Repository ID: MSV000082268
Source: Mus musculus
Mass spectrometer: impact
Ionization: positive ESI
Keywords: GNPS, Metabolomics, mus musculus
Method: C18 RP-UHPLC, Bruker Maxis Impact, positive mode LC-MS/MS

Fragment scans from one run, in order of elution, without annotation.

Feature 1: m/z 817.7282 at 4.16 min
| 质荷比 | 相对强度 |
| :--- | :--- |
| 110.0703 | 1016 |
| 120.0807 | 616 |
| 130.0652 | 1260 |
| 136.0740 | 2800 |
| 159.0901 | 4407 |
| 173.1265 | 10000 |
| 174.1295 | 991 |
| 191.0791 | 651 |
| 201.1214 | 4783 |
| 229.1130 | 500 |
| 237.1206 | 1400 |
| 251.1028 | 2117 |
| 260.1361 | 502 |
| 265.1167 | 895 |
| 270.1251 | 875 |
| 279.0932 | 902 |
| 283.1404 | 880 |
| 288.1343 | 1069 |
| 316.1488 | 8101 |
| 317.1511 | 978 |
| 322.1521 | 911 |
| 350.1495 | 645 |
| 417.2578 | 502 |
| 433.1987 | 576 |
| 445.2573 | 749 |
| 451.2168 | 1353 |
| 479.2133 | 1215 |
| 480.2173 | 518 |
| 548.2130 | 635 |
| 572.2655 | 707 |
| 637.2918 | 562 |
| 643.3170 | 645 |
| 665.2875 | 571 |
| 687.8568 | 704 |
| 761.3956 | 762 |
| 761.8895 | 631 |

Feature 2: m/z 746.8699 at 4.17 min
| 质荷比 | 相对强度 |
| :--- | :--- |
| 70.0652 | 396 |
| 86.0949 | 659 |
| 120.0810 | 270 |
| 141.1013 | 343 |
| 169.0950 | 470 |
| 187.1075 | 263 |
| 203.1004 | 10000 |
| 204.1040 | 1122 |
| 217.1292 | 285 |
| 236.0993 | 381 |
| 245.1280 | 323 |
| 254.1100 | 230 |
| 316.1814 | 502 |
| 328.1636 | 263 |
| 397.1830 | 227 |
| 417.2101 | 290 |
| 478.1904 | 451 |
| 514.7266 | 291 |
| 515.2282 | 258 |
| 523.7311 | 482 |
| 531.2572 | 363 |
| 580.7712 | 290 |
| 581.2789 | 202 |
| 607.2912 | 240 |
| 678.3303 | 445 |
| 679.3147 | 212 |
| 722.3132 | 715 |
| 723.3191 | 436 |

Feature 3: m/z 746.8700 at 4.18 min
| 质荷比 | 相对强度 |
| :--- | :--- |
| 70.0635 | 266 |
| 86.0956 | 981 |
| 120.0810 | 553 |
| 141.0978 | 233 |
| 159.0899 | 233 |
| 169.0948 | 513 |
| 180.1025 | 280 |
| 183.1451 | 202 |
| 185.0872 | 322 |
| 203.1012 | 10000 |
| 204.1053 | 1387 |
| 216.0968 | 233 |
| 236.1013 | 455 |
| 245.1274 | 320 |
| 254.1092 | 328 |
| 272.1235 | 211 |
| 316.1794 | 754 |
| 317.1792 | 351 |
| 318.1747 | 231 |
| 346.1745 | 408 |
| 357.2058 | 246 |
| 377.1396 | 206 |
| 385.2081 | 375 |
| 417.2094 | 488 |
| 523.7363 | 442 |
| 524.2245 | 419 |
| 531.2532 | 335 |
| 580.2637 | 311 |
| 607.2842 | 375 |
| 678.3170 | 328 |
| 722.3207 | 746 |
| 723.3174 | 377 |

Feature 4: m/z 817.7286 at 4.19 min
| 质荷比 | 相对强度 |
| :--- | :--- |
| 110.0710 | 1334 |
| 120.0793 | 995 |
| 130.0608 | 1130 |
| 136.0748 | 2727 |
| 159.0886 | 3601 |
| 173.1259 | 10000 |
| 174.1311 | 1172 |
| 201.1219 | 4858 |
| 202.1246 | 798 |
| 211.1274 | 742 |
| 229.1169 | 862 |
| 237.1233 | 2705 |
| 239.1096 | 664 |
| 251.1015 | 2500 |
| 265.1189 | 911 |
| 270.1225 | 734 |
| 279.0945 | 657 |
| 283.1448 | 1116 |
| 288.1279 | 819 |
| 298.1346 | 671 |
| 316.1490 | 10000 |
| 317.1482 | 1066 |
| 322.1564 | 1265 |
| 350.1545 | 734 |
| 373.2742 | 975 |
| 451.2163 | 2231 |
| 452.2273 | 995 |
| 465.1697 | 946 |
| 479.2124 | 1370 |
| 544.2957 | 805 |
| 548.2142 | 770 |
| 574.2674 | 649 |
| 652.3193 | 854 |
| 761.3956 | 1003 |
| 782.4022 | 826 |
| 811.7307 | 728 |

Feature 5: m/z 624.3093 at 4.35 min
| 质荷比 | 相对强度 |
| :--- | :--- |
| 393.9689 | 215 |
| 455.9869 | 206 |
| 475.9916 | 278 |
| 477.9882 | 403 |
| 540.0059 | 1135 |
| 558.0165 | 388 |
| 622.0285 | 10000 |

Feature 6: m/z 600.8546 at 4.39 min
| 质荷比 | 相对强度 |
| :--- | :--- |
| 86.0957 | 3721 |
| 129.1000 | 1627 |
| 130.0847 | 1202 |
| 141.0628 | 1963 |
| 143.1157 | 2805 |
| 147.1093 | 2556 |
| 157.1313 | 1809 |
| 159.0738 | 3032 |
| 171.1107 | 3567 |
| 185.1275 | 1940 |
| 187.0688 | 7407 |
| 199.1793 | 1256 |
| 227.1715 | 1141 |
| 240.1327 | 1268 |
| 242.1479 | 3257 |
| 244.0899 | 10000 |
| 245.0917 | 1276 |
| 270.1786 | 4868 |
| 278.1514 | 3857 |
| 284.1956 | 2639 |
| 286.1392 | 2253 |
| 298.2125 | 1212 |
| 311.1693 | 4331 |
| 329.1802 | 3735 |
| 355.2326 | 3455 |
| 355.2693 | 2054 |
| 357.1750 | 4067 |
| 383.2628 | 2167 |
| 391.2355 | 3823 |
| 400.2200 | 1144 |
| 426.3038 | 1128 |
| 428.2128 | 1821 |
| 454.3036 | 2695 |
| 547.3264 | 3577 |
| 548.3303 | 1460 |
| 572.2579 | 1135 |

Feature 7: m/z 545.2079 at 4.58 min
| 质荷比 | 相对强度 |
| :--- | :--- |
| 141.0906 | 203 |
| 145.0995 | 203 |
| 147.1133 | 209 |
| 159.1136 | 232 |
| 225.1603 | 201 |
| 227.1760 | 257 |
| 243.1746 | 245 |
| 253.1899 | 504 |
| 269.1874 | 414 |
| 271.2043 | 303 |
| 317.2065 | 334 |
| 355.2619 | 473 |
| 356.2677 | 222 |
| 375.2683 | 222 |
| 393.2770 | 746 |
| 394.2791 | 286 |
| 409.1832 | 324 |
| 411.2208 | 558 |
| 411.2873 | 3030 |
| 412.2900 | 1163 |
| 429.2325 | 450 |
| 429.2986 | 10000 |
| 430.3010 | 3000 |
| 431.3065 | 498 |
| 447.2404 | 446 |
| 527.1939 | 682 |
| 543.3241 | 412 |
| 545.2101 | 339 |

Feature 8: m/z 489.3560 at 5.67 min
| 质荷比 | 相对强度 |
| :--- | :--- |
| 109.0966 | 371 |
| 135.1166 | 396 |
| 149.1322 | 410 |
| 161.0953 | 381 |
| 229.1957 | 391 |
| 355.2618 | 791 |
| 401.2565 | 635 |
| 429.2274 | 449 |
| 447.2426 | 1089 |
| 465.2511 | 991 |
| 467.2720 | 410 |
| 486.3121 | 703 |
| 487.3350 | 625 |
| 489.3540 | 10000 |

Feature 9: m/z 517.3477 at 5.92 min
| 质荷比 | 相对强度 |
| :--- | :--- |
| 123.0551 | 587 |
| 395.2295 | 359 |
| 413.2315 | 637 |
| 431.2469 | 2908 |
| 432.2513 | 658 |
| 433.2575 | 384 |
| 449.2570 | 6055 |
| 450.2604 | 1525 |
| 457.2924 | 281 |
| 467.2669 | 5859 |
| 468.2704 | 1316 |
| 469.2800 | 274 |
| 496.2617 | 395 |
| 499.3399 | 732 |
| 500.3358 | 299 |
| 515.3335 | 7324 |
| 517.3497 | 10000 |

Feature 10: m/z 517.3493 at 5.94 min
| 质荷比 | 相对强度 |
| :--- | :--- |
| 264.2599 | 330 |
| 431.2420 | 554 |
| 449.2607 | 587 |
| 488.3762 | 290 |
| 515.3329 | 2078 |
| 517.3498 | 10000 |

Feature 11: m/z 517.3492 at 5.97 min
| 质荷比 | 相对强度 |
| :--- | :--- |
| 123.0511 | 293 |
| 413.2374 | 423 |
| 431.2472 | 966 |
| 447.1685 | 307 |
| 449.2591 | 1748 |
| 450.2614 | 539 |
| 467.2693 | 742 |
| 515.3336 | 1132 |
| 515.3762 | 756 |
| 517.3495 | 10000 |

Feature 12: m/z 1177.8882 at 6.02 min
| 质荷比 | 相对强度 |
| :--- | :--- |
| 339.2669 | 482 |
| 357.2776 | 10000 |
| 358.2809 | 2520 |
| 359.2836 | 337 |
| 375.2883 | 1624 |
| 376.2915 | 428 |
| 767.5828 | 204 |
| 785.5934 | 1014 |
| 786.5975 | 519 |

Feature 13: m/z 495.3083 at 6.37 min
| 质荷比 | 相对强度 |
| :--- | :--- |
| 125.0003 | 559 |
| 155.0084 | 739 |
| 165.0904 | 467 |
| 179.0713 | 508 |
| 184.0716 | 10000 |
| 313.2726 | 2905 |
| 314.2768 | 549 |
| 326.2676 | 667 |
| 329.1978 | 467 |
| 347.2152 | 457 |
| 493.3007 | 626 |
| 495.3101 | 1954 |

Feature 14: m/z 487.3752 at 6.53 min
| 质荷比 | 相对强度 |
| :--- | :--- |
| 95.0835 | 255 |
| 98.9822 | 357 |
| 103.0746 | 240 |
| 155.0079 | 249 |
| 239.2354 | 273 |
| 257.2462 | 551 |
| 313.2732 | 6963 |
| 314.2794 | 1561 |
| 315.2784 | 228 |
| 419.1690 | 297 |
| 437.1868 | 306 |
| 485.3331 | 279 |
| 487.3761 | 10000 |

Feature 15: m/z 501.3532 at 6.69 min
| 质荷比 | 相对强度 |
| :--- | :--- |
| 419.1715 | 369 |
| 459.2499 | 355 |
| 467.2981 | 645 |
| 468.3050 | 282 |
| 475.1997 | 637 |
| 499.3379 | 2227 |
| 501.3545 | 10000 |

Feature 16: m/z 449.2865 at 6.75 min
| 质荷比 | 相对强度 |
| :--- | :--- |
| 137.0593 | 403 |
| 147.1185 | 414 |
| 281.1400 | 1550 |
| 359.1886 | 491 |
| 437.1885 | 465 |
| 449.2862 | 10000 |

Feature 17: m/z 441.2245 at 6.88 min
| 质荷比 | 相对强度 |
| :--- | :--- |
| 149.0910 | 999 |
| 165.0915 | 1099 |
| 441.2246 | 10000 |

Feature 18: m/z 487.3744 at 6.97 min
| 质荷比 | 相对强度 |
| :--- | :--- |
| 295.1568 | 1103 |
| 429.2962 | 684 |
| 485.3529 | 558 |
| 487.3760 | 10000 |

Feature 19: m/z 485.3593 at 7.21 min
| 质荷比 | 相对强度 |
| :--- | :--- |
| 187.1486 | 430 |
| 483.3000 | 385 |
| 485.3584 | 10000 |

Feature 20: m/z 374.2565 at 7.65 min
| 质荷比 | 相对强度 |
| :--- | :--- |
| 81.0691 | 371 |
| 95.0849 | 654 |
| 98.9737 | 214 |
| 109.0999 | 422 |
| 119.0840 | 289 |
| 130.9995 | 2542 |
| 133.0975 | 233 |
| 135.1169 | 209 |
| 149.0102 | 3257 |
| 149.1306 | 201 |
| 167.0216 | 1367 |
| 175.1458 | 238 |
| 197.1160 | 794 |
| 206.1226 | 410 |
| 223.0493 | 271 |
| 245.2256 | 255 |
| 263.2377 | 496 |
| 319.1934 | 2141 |
| 320.1998 | 410 |
| 337.2040 | 10000 |
| 337.2695 | 381 |
| 338.2072 | 2151 |
| 339.2113 | 338 |
| 355.2133 | 1014 |
| 356.2149 | 217 |
| 374.2585 | 383 |

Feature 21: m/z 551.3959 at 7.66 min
| 质荷比 | 相对强度 |
| :--- | :--- |
| 95.0838 | 453 |
| 107.0841 | 244 |
| 112.0284 | 369 |
| 121.0342 | 228 |
| 121.0987 | 204 |
| 123.1150 | 315 |
| 130.9999 | 1898 |
| 149.0103 | 2074 |
| 161.1273 | 245 |
| 167.0192 | 795 |
| 197.1182 | 4275 |
| 206.1215 | 3020 |
| 223.0528 | 211 |
| 243.1414 | 2200 |
| 245.2261 | 244 |
| 263.2343 | 1178 |
| 319.1921 | 1921 |
| 320.1974 | 254 |
| 337.2030 | 7969 |
| 337.2697 | 574 |
| 338.2070 | 1366 |
| 338.2812 | 228 |
| 339.2116 | 305 |
| 355.2128 | 896 |
| 356.2135 | 271 |
| 374.2571 | 10000 |
| 374.7588 | 5645 |
| 375.2610 | 922 |
| 393.2269 | 877 |

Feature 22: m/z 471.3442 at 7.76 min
| 质荷比 | 相对强度 |
| :--- | :--- |
| 151.0732 | 688 |
| 152.0768 | 194 |
| 244.1579 | 220 |
| 253.1624 | 303 |
| 317.1754 | 166 |
| 321.2748 | 1098 |
| 322.2729 | 119 |
| 335.1850 | 143 |
| 469.3022 | 133 |
| 471.3441 | 10000 |

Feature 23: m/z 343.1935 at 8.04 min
| 质荷比 | 相对强度 |
| :--- | :--- |
| 71.9506 | 498 |
| 165.0187 | 410 |
| 211.0640 | 684 |
| 263.0947 | 382 |
| 343.1922 | 10000 |

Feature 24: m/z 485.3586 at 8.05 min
| 质荷比 | 相对强度 |
| :--- | :--- |
| 186.0632 | 185 |
| 321.2745 | 6128 |
| 322.2786 | 1294 |
| 323.2821 | 225 |
| 483.3458 | 299 |
| 485.3578 | 10000 |

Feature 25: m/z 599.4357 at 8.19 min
| 质荷比 | 相对强度 |
| :--- | :--- |
| 319.1929 | 2639 |
| 320.1962 | 553 |
| 337.2036 | 10000 |
| 338.2069 | 2522 |
| 355.2136 | 822 |

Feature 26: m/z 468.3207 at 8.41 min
| 质荷比 | 相对强度 |
| :--- | :--- |
| 172.0482 | 720 |
| 173.0548 | 361 |
| 187.0336 | 893 |
| 190.0584 | 184 |
| 205.0436 | 108 |
| 213.0848 | 297 |
| 246.0877 | 138 |
| 317.2465 | 115 |
| 319.2603 | 2625 |
| 320.2620 | 708 |
| 321.2659 | 114 |
| 468.3197 | 10000 |
